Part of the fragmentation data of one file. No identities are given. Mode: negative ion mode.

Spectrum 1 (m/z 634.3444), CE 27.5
strong (>30%): 61.987
medium (5-30%): 116.927
weak (<5%): 116.972 121.029 251.057

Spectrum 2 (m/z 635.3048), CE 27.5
strong (>30%): 373.140 617.294 168.029 635.306 243.146 130.086 186.124
medium (5-30%): 119.049 225.135 96.008 618.297 98.024 223.108 73.039 138.092 83.024 205.097 168.114 96.959 169.097 474.124 374.147 299.020 330.082 216.067 275.140 156.066 232.134

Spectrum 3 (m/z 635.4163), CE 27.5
strong (>30%): 635.417 375.202
medium (5-30%): 59.013 277.217 71.013 357.192 195.138 213.149 101.023 89.023 557.395 113.023 85.028 591.383
weak (<5%): 513.405 73.028 291.232 376.204 72.992 87.007 119.034 83.013 183.139 74.023 278.222 358.196 558.401 58.005

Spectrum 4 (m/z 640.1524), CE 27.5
strong (>30%): 61.987 577.156
medium (5-30%): 284.033 255.030 227.035 578.159 285.039
weak (<5%): 119.049 256.035 59.012 163.039 497.264

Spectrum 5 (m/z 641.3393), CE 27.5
strong (>30%): 641.339
medium (5-30%): 59.013 71.013 101.023 85.028 73.028 113.023 99.008 287.223 497.260 111.008
weak (<5%): 89.023 449.276 581.323 83.013 57.033 173.060 61.987 125.023 623.332 161.045 72.992 55.017 87.007 479.249 97.028 159.029 75.008

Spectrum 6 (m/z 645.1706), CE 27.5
strong (>30%): 96.959
weak (<5%): 78.958 79.956 111.007

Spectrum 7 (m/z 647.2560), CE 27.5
strong (>30%): 221.081 365.145 71.013 513.161
medium (5-30%): 59.013 121.029 134.036 71.049 89.023 61.987 85.028 101.023 113.023 73.028 57.033 125.023 381.118 87.008 99.008 366.148
weak (<5%): 177.092 222.085 123.044 514.169 72.992 87.044 147.008 251.114

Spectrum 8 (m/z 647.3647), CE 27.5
strong (>30%): 503.323 57.033 59.013 101.023 99.044
medium (5-30%): 485.312 71.013 647.365 125.024 504.328 85.028 113.023 61.987 83.013 73.028 545.333 467.300
weak (<5%): 341.270 161.045 87.008 111.008 89.023 486.317 99.008 95.012 55.018 305.252 102.027

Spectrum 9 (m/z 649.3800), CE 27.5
strong (>30%): 505.338 57.033 59.013 99.044 487.328
medium (5-30%): 101.023 649.380 71.013 125.023 506.341 85.028 343.285 61.987 113.023 69.936 547.347 73.028 111.008 488.329
weak (<5%): 83.012 143.034 279.232 159.028 89.023 157.034 453.714 55.018 68.904

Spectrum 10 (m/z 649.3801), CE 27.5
strong (>30%): 505.339 57.033 59.013 487.328 99.044 101.023
medium (5-30%): 649.379 71.013 125.023 506.341 85.028 113.024 73.028 83.012 343.286 185.154 547.350 61.987 99.008
weak (<5%): 95.013 347.206 161.044 488.331 159.029 548.355 624.005 86.000 89.023

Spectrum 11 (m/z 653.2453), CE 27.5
strong (>30%): 89.023 149.045 59.013 71.013 653.245 99.008 101.023
medium (5-30%): 131.034 191.055 73.028 251.077 113.023 105.018 85.028 125.023
weak (<5%): 72.992 221.067 327.087 58.005 119.034 161.045 189.055 341.139 311.098 173.060 175.024 143.034 190.062

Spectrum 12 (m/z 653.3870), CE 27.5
strong (>30%): 61.987

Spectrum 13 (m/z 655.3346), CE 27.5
strong (>30%): 59.013 141.016
medium (5-30%): 142.050 97.029 100.039 277.216 535.276 595.292 275.064
weak (<5%): 391.198 141.091 141.054 71.012 69.033 97.064 149.880 326.985 129.984 547.488 573.571 117.003 634.656

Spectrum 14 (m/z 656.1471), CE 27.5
strong (>30%): 61.987 593.151 284.033 255.030
medium (5-30%): 227.035 594.155 285.038 256.034
weak (<5%): 111.008 228.038 203.128 197.096 143.034 178.998 257.044 59.013 429.085

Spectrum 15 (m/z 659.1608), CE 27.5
strong (>30%): 161.045 143.034
medium (5-30%): 327.088 119.049 163.039 307.082 99.044 111.008
weak (<5%): 471.130 71.049 117.055 162.048 115.039 283.098 145.029 59.012 427.139 144.037 187.025 328.091 237.092 239.107

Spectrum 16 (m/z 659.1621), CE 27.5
strong (>30%): 327.087 143.034 161.045
medium (5-30%): 119.049 283.098 471.130 163.039 237.092 111.008 99.044 328.090 93.033 265.086 117.055
weak (<5%): 71.049 427.141 115.039 144.037 239.107 307.082 59.012 187.024 211.077 223.076 145.065 117.034 71.013 73.028

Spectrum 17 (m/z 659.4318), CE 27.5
strong (>30%): 59.013

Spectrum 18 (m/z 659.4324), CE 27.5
strong (>30%): 59.013

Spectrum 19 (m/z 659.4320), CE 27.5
strong (>30%): 59.013
weak (<5%): 71.098

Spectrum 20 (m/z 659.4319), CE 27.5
strong (>30%): 59.013
weak (<5%): 69.647

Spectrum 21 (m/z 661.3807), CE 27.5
strong (>30%): 661.380 211.133
medium (5-30%): 195.138 425.291 183.138 213.149 59.013 407.280 377.269 71.013
weak (<5%): 101.023 89.023 315.270 426.293 359.258 212.137 113.023 389.270 196.142 223.134 69.936 253.092 395.280 85.028 57.033 371.258 73.028 161.045

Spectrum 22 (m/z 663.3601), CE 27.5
strong (>30%): 519.318 57.033 501.307 59.013 663.360 71.013
medium (5-30%): 101.023 99.044 520.321 61.987 85.028 113.023 125.024 89.023 502.311 561.330 357.265 73.028
weak (<5%): 83.013 119.034 297.038 200.141 312.064 87.007 55.018 161.044 72.992 288.936

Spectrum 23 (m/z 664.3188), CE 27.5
strong (>30%): 61.987
weak (<5%): 69.195

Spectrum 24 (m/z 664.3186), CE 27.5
strong (>30%): 61.987
weak (<5%): 69.192

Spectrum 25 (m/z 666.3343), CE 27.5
strong (>30%): 61.987

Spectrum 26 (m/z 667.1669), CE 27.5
strong (>30%): 59.013
weak (<5%): 70.034 78.957

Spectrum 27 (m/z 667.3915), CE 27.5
strong (>30%): 667.391 71.013 59.013
medium (5-30%): 101.023 89.023 85.028 505.338 113.023 73.028 119.034
weak (<5%): 57.033 83.013 61.987 72.992 99.007 95.013 87.007 487.328 55.017 161.044 523.343 58.005 506.343 179.056 111.008 159.029 232.170 375.672

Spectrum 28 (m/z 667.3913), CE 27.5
strong (>30%): 667.391 59.013
medium (5-30%): 71.013 101.023 505.338 89.023 85.028 113.023 73.028 119.034
weak (<5%): 83.013 57.033 61.987 523.346 161.045 72.992 95.013 55.018 87.008 111.008 179.056 99.007 487.327 143.034 58.005 506.342 159.029 97.028

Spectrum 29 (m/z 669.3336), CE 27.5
strong (>30%): 327.218
medium (5-30%): 59.013 211.134 229.144 328.221 57.033 99.044 101.023 171.102 71.013 625.344 341.108
weak (<5%): 85.028 89.023 97.065 221.118 183.138 125.023 291.197 61.987 525.327 113.024 179.055 73.028 72.992 125.096 193.123 239.128

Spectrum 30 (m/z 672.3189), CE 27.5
strong (>30%): 672.318 289.134 114.055
medium (5-30%): 428.196 127.050 155.082 170.093 226.155 244.113 272.108 218.096 241.130 161.075 113.071 290.137
weak (<5%): 125.071 84.008 116.050 82.029 254.098 271.123 171.076 543.259 429.199 300.135 230.096 73.039 127.087

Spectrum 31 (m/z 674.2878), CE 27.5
strong (>30%): 61.987
weak (<5%): 223.061

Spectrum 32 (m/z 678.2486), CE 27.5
strong (>30%): 306.077 143.045 678.248 128.034
medium (5-30%): 272.089 74.023 210.088 99.055 179.045 254.079 160.007 293.187 337.177 644.259 59.013 86.024 58.028 405.153 146.045 288.066 167.046 307.079 141.066 371.164
weak (<5%): 135.055 549.203 101.071 153.066

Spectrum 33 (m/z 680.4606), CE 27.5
strong (>30%): 61.987

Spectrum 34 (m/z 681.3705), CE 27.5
strong (>30%): 681.370 59.013 71.013
medium (5-30%): 89.023 101.023 519.318 113.023 85.028 119.034 73.028 57.033 72.992 161.044
weak (<5%): 357.265 537.328 61.987 83.013 179.055 87.008 501.307 58.005 95.013 99.008 520.320 55.018 125.023 321.244 99.044

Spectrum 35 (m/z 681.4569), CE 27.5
strong (>30%): 233.116 351.215 329.234
medium (5-30%): 251.128 165.128 211.133 249.111 229.144 221.116 681.451 231.100 352.219 193.084 330.236 61.987
weak (<5%): 234.120 171.102 219.100 99.080 183.139 193.121 205.120 139.112 207.101 299.020 59.012 89.118 83.049

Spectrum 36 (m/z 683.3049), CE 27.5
strong (>30%): 683.302 568.277 71.013 59.013
medium (5-30%): 537.283 146.060 203.082 129.102 115.003 132.029 73.039 88.039 101.023 89.023 538.269 298.156 665.294 241.134 61.987 85.028 164.071 186.124 567.292 151.087 277.130 186.055 569.281 653.287

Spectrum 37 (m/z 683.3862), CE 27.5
strong (>30%): 683.386 59.013
medium (5-30%): 71.013 89.023 101.023 521.332 113.023 85.028 119.034
weak (<5%): 359.281 73.028 83.013 72.992 99.008 57.033 61.987 179.055 503.321 95.013 87.008 55.018 522.338 58.005 161.044 201.149 111.008 125.023 341.109

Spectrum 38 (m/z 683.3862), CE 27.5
strong (>30%): 683.386
medium (5-30%): 59.013 71.013 521.331 503.325 89.023 101.023 61.987 113.023 323.259
weak (<5%): 341.269 85.028 325.274 359.280 87.008 73.028 83.013 119.034 522.340 539.306 95.013 57.033 484.318 55.018 387.048 504.330 72.991 619.902

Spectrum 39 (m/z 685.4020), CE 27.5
strong (>30%): 685.401
medium (5-30%): 169.014 71.013 59.013 101.023 97.028 85.028 89.023 523.349 113.023 327.087 361.296 73.028 119.049 93.033 65.002 111.008
weak (<5%): 83.013 239.107 61.987 119.034 283.098 99.008 72.992 163.039 95.013 55.018 87.007

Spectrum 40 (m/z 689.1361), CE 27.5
strong (>30%): 119.049 163.039 239.108 111.008 93.033 327.087
medium (5-30%): 283.097 173.008 85.028 145.065 129.019 169.013 154.998
weak (<5%): 240.111 328.090 164.042 120.053 137.023 71.047 143.034 221.096 284.104 59.012 72.992 265.086 131.050 73.028 97.028

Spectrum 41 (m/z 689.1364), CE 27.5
strong (>30%): 111.008 327.087 205.035 173.008
medium (5-30%): 119.049 85.028 72.992 154.998 191.019 163.039 129.018 328.091 283.097 93.033
weak (<5%): 83.013 169.014 143.034 237.092 265.087 239.108 67.018 206.038 96.959 143.049 73.028 112.011 59.012 145.065

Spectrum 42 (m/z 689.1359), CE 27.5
strong (>30%): 119.049 163.039 327.087 239.108 111.008 93.033
medium (5-30%): 283.097 173.008 145.065 85.028 169.013 129.018 154.998 328.090 265.087
weak (<5%): 240.111 120.052 133.065 131.049 284.101 143.049 164.043 137.024 67.018 143.034 221.097 97.028 237.093

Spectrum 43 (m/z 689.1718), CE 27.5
strong (>30%): 193.050 327.088 111.008 119.049 134.036 173.008 143.034 93.034 163.040
medium (5-30%): 239.107 85.028 169.014 357.096 328.091 73.028 161.045 491.109 178.026 191.183 374.437 129.018 274.066 283.102 249.027 71.012 89.023 133.910

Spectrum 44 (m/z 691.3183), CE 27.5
strong (>30%): 88.987
medium (5-30%): 60.992 89.023
weak (<5%): 628.212 88.003 70.087 59.012 89.990 87.007 277.217 629.212

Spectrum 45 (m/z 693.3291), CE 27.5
strong (>30%): 485.241 145.097 675.319 98.024 96.008 693.329
medium (5-30%): 99.055 189.070 676.320 486.247 258.182 242.118 141.066 59.012 61.987 503.252 388.224 70.029
weak (<5%): 111.007 127.050 101.023 71.013 155.081 147.059 214.192 113.023 119.049 146.101

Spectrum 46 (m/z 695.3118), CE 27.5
strong (>30%): 59.013 695.311
medium (5-30%): 78.958
weak (<5%): 205.159

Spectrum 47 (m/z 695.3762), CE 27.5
strong (>30%): 319.166 129.102 164.071
medium (5-30%): 171.113 233.166 147.044 320.170 154.087
weak (<5%): 58.029 91.054 153.103 72.008 277.156 59.012 61.987 275.176 165.074 234.169 112.076 118.065 82.065 130.106

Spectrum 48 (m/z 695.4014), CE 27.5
strong (>30%): 183.138 695.401 249.186
medium (5-30%): 463.218 165.128 227.128 253.092
weak (<5%): 184.142 59.013 71.012 101.023 235.082 89.023 250.189 161.045 209.118 445.207 113.024 61.987 73.028 464.219

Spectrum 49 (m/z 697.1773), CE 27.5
strong (>30%): 59.013
weak (<5%): 121.029 209.045 60.016

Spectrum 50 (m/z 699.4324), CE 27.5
strong (>30%): 253.217 699.432 183.138
medium (5-30%): 254.220 165.128 253.093
weak (<5%): 59.012 71.012 101.023 227.129 184.142 463.218 209.118 89.023 235.082 445.207 113.023 73.028 161.045 85.028

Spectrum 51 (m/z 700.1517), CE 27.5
strong (>30%): 61.987
medium (5-30%): 59.013
weak (<5%): 171.102 373.353

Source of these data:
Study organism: Polygonatum cyrtonema
Mass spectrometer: Q Exactive
Project: Reference metabolome of Polygonatum cyrtonema, several tissues, redundant spectra removed
